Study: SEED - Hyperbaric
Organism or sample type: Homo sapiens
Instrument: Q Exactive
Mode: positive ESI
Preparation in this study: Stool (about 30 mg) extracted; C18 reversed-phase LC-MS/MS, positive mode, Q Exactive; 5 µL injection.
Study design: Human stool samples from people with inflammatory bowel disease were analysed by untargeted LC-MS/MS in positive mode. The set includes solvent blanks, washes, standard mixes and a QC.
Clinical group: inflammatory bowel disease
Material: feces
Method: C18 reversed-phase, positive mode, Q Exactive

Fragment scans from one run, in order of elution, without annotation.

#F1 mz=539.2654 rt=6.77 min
**HIGH (>30%)** 253.134
**MID (10-30%)** 299.139 254.138 225.103
**LOW (<10%)** 238.110 226.109

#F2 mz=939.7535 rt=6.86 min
**HIGH (>30%)** 639.488 357.232 339.221 321.210
**LOW (<10%)** 640.492 380.248 375.243 358.235 340.224 322.213

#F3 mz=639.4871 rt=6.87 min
**HIGH (>30%)** 357.232 339.221 321.210
**MID (10-30%)** 639.489
**LOW (<10%)** 380.248 375.243 362.235 358.235 340.224 322.213

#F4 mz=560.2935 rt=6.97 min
**HIGH (>30%)** 492.306 288.922 90.977
**MID (10-30%)** 493.310 220.935
**LOW (<10%)** 104.107 89.060

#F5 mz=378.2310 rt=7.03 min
**HIGH (>30%)** 355.216 337.205
**MID (10-30%)** 373.226 356.220
**LOW (<10%)** 378.232 343.222 338.209 80.948

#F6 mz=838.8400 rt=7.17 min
**HIGH (>30%)** 226.952 158.964 90.977
**MID (10-30%)** 299.139
**LOW (<10%)** 701.235 647.261 509.399 430.912 393.429 387.276 362.926 328.836 283.265 276.231 165.066 135.046 59.015

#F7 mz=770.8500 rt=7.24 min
**HIGH (>30%)** 226.952 158.964 90.977
**LOW (<10%)** 657.523 409.954 408.980 385.402 362.926 335.208 323.262 212.046

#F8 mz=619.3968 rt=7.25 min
**HIGH (>30%)** 245.115
**MID (10-30%)** 619.396 64.978
**LOW (<10%)** 288.920 278.897 275.702 192.064 176.093 89.060 66.089

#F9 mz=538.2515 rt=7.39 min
**HIGH (>30%)** 470.264 129.988 90.977
**MID (10-30%)** 471.266 265.962
**LOW (<10%)** 497.284 367.725 267.079 227.174 218.056 197.975 184.072 175.126 158.964 145.968 104.107 75.079 62.982

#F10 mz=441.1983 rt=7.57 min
**HIGH (>30%)** 373.211
**MID (10-30%)** 374.215 90.977
**LOW (<10%)** 158.965

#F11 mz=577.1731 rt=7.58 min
**HIGH (>30%)** 373.212
**MID (10-30%)** 374.217 90.976
**LOW (<10%)** 226.952 158.964

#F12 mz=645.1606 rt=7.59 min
**HIGH (>30%)** 373.212 90.977
**MID (10-30%)** 374.214 226.952 158.964
**LOW (<10%)** 311.757 109.114 89.060 50.965

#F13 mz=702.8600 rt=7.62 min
**HIGH (>30%)** 226.952 158.964 90.977
**MID (10-30%)** 362.927
**LOW (<10%)** 456.790 294.938 213.787

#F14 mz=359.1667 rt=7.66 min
**HIGH (>30%)** 359.167
**MID (10-30%)** 357.154 165.000
**LOW (<10%)** 323.824 219.011 209.025 168.995 166.980 163.075 149.005 128.964 90.948 89.060 78.104 67.909

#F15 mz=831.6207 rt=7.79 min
**HIGH (>30%)** 438.296 325.211
**MID (10-30%)** 439.299
**LOW (<10%)** 778.985 670.120 499.735 446.387 174.911 143.987 80.103

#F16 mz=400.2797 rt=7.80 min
**HIGH (>30%)** 400.279 337.206
**MID (10-30%)** 128.953
**LOW (<10%)** 319.197 286.001 102.863 88.071 82.073

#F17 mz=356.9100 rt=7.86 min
**HIGH (>30%)** 220.935 90.977
**MID (10-30%)** 288.921
**LOW (<10%)** 292.121 276.929 204.862 184.143 170.154 154.186 148.889 138.110 69.901

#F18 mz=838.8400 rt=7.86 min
**HIGH (>30%)** 226.952 158.964 90.977
**MID (10-30%)** 362.926
**LOW (<10%)** 430.915 169.882

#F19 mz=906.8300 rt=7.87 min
**HIGH (>30%)** 226.951 158.964 90.977
**MID (10-30%)** 362.927
**LOW (<10%)** 430.912 394.260 349.054 340.128 298.774 118.943 65.033

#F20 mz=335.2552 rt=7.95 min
**HIGH (>30%)** 335.255
**MID (10-30%)** 158.964 90.977
**LOW (<10%)** 226.951 130.991 129.988 71.976 64.978

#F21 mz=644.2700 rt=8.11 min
**HIGH (>30%)** 440.312
**MID (10-30%)** 441.315 226.952
**LOW (<10%)** 636.557 567.695 339.784 158.964 90.977

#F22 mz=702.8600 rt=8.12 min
**HIGH (>30%)** 226.952 158.964 90.977
**MID (10-30%)** 362.926
**LOW (<10%)** 440.309 430.916

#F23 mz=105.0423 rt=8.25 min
**HIGH (>30%)** 64.016 58.066
**MID (10-30%)** 87.100 64.928
**LOW (<10%)** 100.114 54.967

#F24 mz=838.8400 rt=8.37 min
**HIGH (>30%)** 226.952 158.964 90.977
**MID (10-30%)** 362.925
**LOW (<10%)** 795.432 430.915 294.939 227.955

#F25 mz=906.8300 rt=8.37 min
**HIGH (>30%)** 226.951 158.964 90.977
**MID (10-30%)** 430.914 362.926
**LOW (<10%)** 719.244 502.117 431.065 428.827 267.774 100.051

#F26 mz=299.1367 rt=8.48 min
**HIGH (>30%)** 299.138
**MID (10-30%)** 271.144
**LOW (<10%)** 187.843 62.991 54.042

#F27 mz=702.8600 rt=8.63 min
**HIGH (>30%)** 226.952 158.964 90.977
**MID (10-30%)** 362.927
**LOW (<10%)** 294.938

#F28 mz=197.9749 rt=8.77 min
**HIGH (>30%)** 129.988 62.982
**LOW (<10%)** 121.145 90.976

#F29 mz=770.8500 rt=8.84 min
**HIGH (>30%)** 226.952 158.964 90.977
**MID (10-30%)** 362.926
**LOW (<10%)** 430.914 294.936

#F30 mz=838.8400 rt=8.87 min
**HIGH (>30%)** 226.952 158.964 90.977
**MID (10-30%)** 430.915 362.928
**LOW (<10%)** 471.553 454.534 246.975

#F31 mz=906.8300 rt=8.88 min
**HIGH (>30%)** 226.951 158.964 90.977
**MID (10-30%)** 362.926
**LOW (<10%)** 430.912 430.456 167.204 59.000 50.078

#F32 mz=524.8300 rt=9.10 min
**HIGH (>30%)** 320.862 252.876 184.889
**LOW (<10%)** 498.141 268.795 193.877 72.893 68.100

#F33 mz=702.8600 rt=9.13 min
**HIGH (>30%)** 226.952 158.964 90.977
**MID (10-30%)** 362.926
**LOW (<10%)** 294.939

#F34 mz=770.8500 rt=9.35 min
**HIGH (>30%)** 226.952 158.964 90.977
**MID (10-30%)** 362.927
**LOW (<10%)** 729.702 688.163 455.089 436.857 430.913 300.936 71.880 71.876 59.050

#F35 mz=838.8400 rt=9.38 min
**HIGH (>30%)** 226.952 158.964 90.977
**MID (10-30%)** 362.927
**LOW (<10%)** 597.862 430.913 156.023 85.867 55.933

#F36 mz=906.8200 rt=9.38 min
**HIGH (>30%)** 226.952 158.964 90.977
**MID (10-30%)** 362.927
**LOW (<10%)** 902.136 614.187 459.772 221.173 195.141 65.013

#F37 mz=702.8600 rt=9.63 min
**HIGH (>30%)** 226.952 158.964 90.977
**MID (10-30%)** 362.926
**LOW (<10%)** 530.098 406.786 294.939 78.082 59.050

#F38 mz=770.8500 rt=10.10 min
**HIGH (>30%)** 226.952 158.964 90.977
**MID (10-30%)** 362.925
**LOW (<10%)** 709.094 532.593 520.129 59.050 58.090

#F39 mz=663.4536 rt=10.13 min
**HIGH (>30%)** 551.327 495.265 439.204 383.141 327.077 57.070
**MID (10-30%)** 607.388 496.267
**LOW (<10%)** 663.460 652.871 559.830 552.326 536.774 372.231 327.042 312.969 304.876 182.089

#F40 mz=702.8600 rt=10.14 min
**HIGH (>30%)** 226.951 158.964 90.977
**LOW (<10%)** 596.846 466.263 362.925 332.173 132.063 126.135 96.125

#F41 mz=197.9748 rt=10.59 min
**HIGH (>30%)** 129.988 62.982
**LOW (<10%)** 100.957 90.977 69.091 60.979

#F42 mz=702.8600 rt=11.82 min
**HIGH (>30%)** 226.952 158.964 90.977
**MID (10-30%)** 362.927
**LOW (<10%)** 430.914 294.939 227.954

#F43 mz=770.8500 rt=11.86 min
**HIGH (>30%)** 226.952 158.964 90.977
**MID (10-30%)** 362.927
**LOW (<10%)** 430.914 294.938 227.955

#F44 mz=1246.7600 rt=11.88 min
**HIGH (>30%)** 226.952 158.964 90.977
**LOW (<10%)** 479.385 362.928 310.361 261.902 222.003 134.057

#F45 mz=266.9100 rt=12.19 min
**HIGH (>30%)** 220.906
**MID (10-30%)** 244.886 238.917 210.922 202.895 192.911 84.960
**LOW (<10%)** 243.922 190.881 174.900 145.897 103.876

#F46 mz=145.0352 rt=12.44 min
**HIGH (>30%)** 122.019 121.966 84.960
**MID (10-30%)** 120.981 102.970
**LOW (<10%)** 128.107 103.956 98.096 97.008 86.096 62.929 56.965
